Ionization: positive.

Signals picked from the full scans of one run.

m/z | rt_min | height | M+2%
236.947 | 0.09 | 9.1e0 | -
115.968 | 0.10 | 1.2e1 | -
143.966 | 0.11 | 2.8e1 | -
241.891 | 0.11 | 1.0e1 | -
186.965 | 0.12 | 2.8e1 | -
135.951 | 0.15 | 1.9e1 | -
145.958 | 0.15 | 1.0e1 | -
154.986 | 0.15 | 8.1e0 | -
158.006 | 0.18 | 1.6e1 | -
145.935 | 0.22 | 3.4e1 | -
186.961 | 0.25 | 3.3e1 | -
182.966 | 0.25 | 1.1e1 | -
142.969 | 0.25 | 1.3e1 | -
130.013 | 0.25 | 8.6e0 | -
145.938 | 0.32 | 3.0e1 | -
142.962 | 0.33 | 1.1e1 | -
139.972 | 0.33 | 8.1e0 | -
142.965 | 0.37 | 8.7e0 | -
112.959 | 0.38 | 1.2e1 | -
118.945 | 0.40 | 1.7e1 | -
107.955 | 0.40 | 1.0e1 | -
130.011 | 0.40 | 9.0e0 | -
130.970 | 0.41 | 4.6e1 | -
163.944 | 0.43 | 1.1e1 | -
145.934 | 0.45 | 3.4e1 | -
241.889 | 0.45 | 1.3e1 | -
111.031 | 0.45 | 9.9e0 | -
158.011 | 0.47 | 1.8e1 | -
117.939 | 0.48 | 2.2e1 | -
107.957 | 0.50 | 9.2e0 | -
262.857 | 0.52 | 8.2e0 | -
128.958 | 0.52 | 3.3e1 | -
186.965 | 0.53 | 2.7e1 | -
114.974 | 0.55 | 1.3e1 | -
118.945 | 0.55 | 1.3e1 | -
145.966 | 0.57 | 1.1e1 | -
142.969 | 0.59 | 1.4e1 | -
130.970 | 0.60 | 3.5e1 | -
158.006 | 0.61 | 1.7e1 | -
128.956 | 0.62 | 4.6e1 | -
143.965 | 0.63 | 2.6e1 | -
145.933 | 0.64 | 2.1e1 | -
117.940 | 0.65 | 2.7e1 | -
112.959 | 0.65 | 1.0e1 | -
146.170 | 0.68 | 2.9e1 | -
411.933 | 0.69 | 4.1e1 | -
270.954 | 0.70 | 4.8e1 | -
296.947 | 0.70 | 4.3e1 | -
416.874 | 0.70 | 3.6e1 | -
613.882 | 0.70 | 3.0e1 | -
614.875 | 0.70 | 2.4e1 | -
130.024 | 0.70 | 2.2e1 | -
444.836 | 0.71 | 4.7e1 | -
556.865 | 0.71 | 3.4e1 | -
496.916 | 0.71 | 3.2e1 | -
446.827 | 0.71 | 2.5e1 | -
754.869 | 0.71 | 2.5e1 | -
116.990 | 0.71 | 2.3e1 | -
584.902 | 0.71 | 2.0e1 | -
869.844 | 0.71 | 1.9e1 | -
128.952 | 0.71 | 1.0e1 | -
129.029 | 0.72 | 3.8e1 | -
105.007 | 0.72 | 3.5e1 | -
445.837 | 0.72 | 3.4e1 | -
263.941 | 0.72 | 3.3e1 | -
125.042 | 0.72 | 3.0e1 | -
327.899 | 0.72 | 2.9e1 | -
115.994 | 0.72 | 2.8e1 | -
615.876 | 0.72 | 1.8e1 | -
149.958 | 0.73 | 2.5e1 | -
330.861 | 0.73 | 1.7e1 | -
117.947 | 0.74 | 2.6e1 | -
105.969 | 0.74 | 1.7e1 | -
1336.418 | 0.78 | 4.7e1 | -
1458.333 | 0.78 | 4.6e1 | -
1450.342 | 0.78 | 4.3e1 | -
1102.504 | 0.78 | 3.5e1 | -
848.632 | 0.79 | 4.8e1 | -
1083.503 | 0.79 | 4.6e1 | -
1452.353 | 0.79 | 4.5e1 | -
1610.258 | 0.79 | 3.1e1 | -
992.529 | 0.80 | 4.4e1 | -
1350.400 | 0.80 | 4.3e1 | -
1326.404 | 0.80 | 4.2e1 | -
1244.426 | 0.80 | 3.8e1 | -
1088.487 | 0.80 | 3.4e1 | -
614.727 | 0.80 | 2.6e1 | -
120.069 | 0.85 | 3.3e1 | -
134.056 | 0.86 | 3.8e1 | -
127.046 | 0.86 | 2.2e1 | -
173.026 | 0.87 | 1.0e1 | -
203.058 | 0.88 | 3.6e1 | -
285.013 | 0.88 | 1.6e1 | -
159.057 | 0.89 | 2.6e1 | -
513.126 | 0.89 | 1.9e1 | -
166.919 | 0.89 | 1.4e1 | -
114.976 | 0.89 | 1.3e1 | -
130.975 | 0.91 | 1.5e1 | -
867.790 | 0.93 | 3.0e1 | -
133.063 | 0.94 | 4.2e1 | -
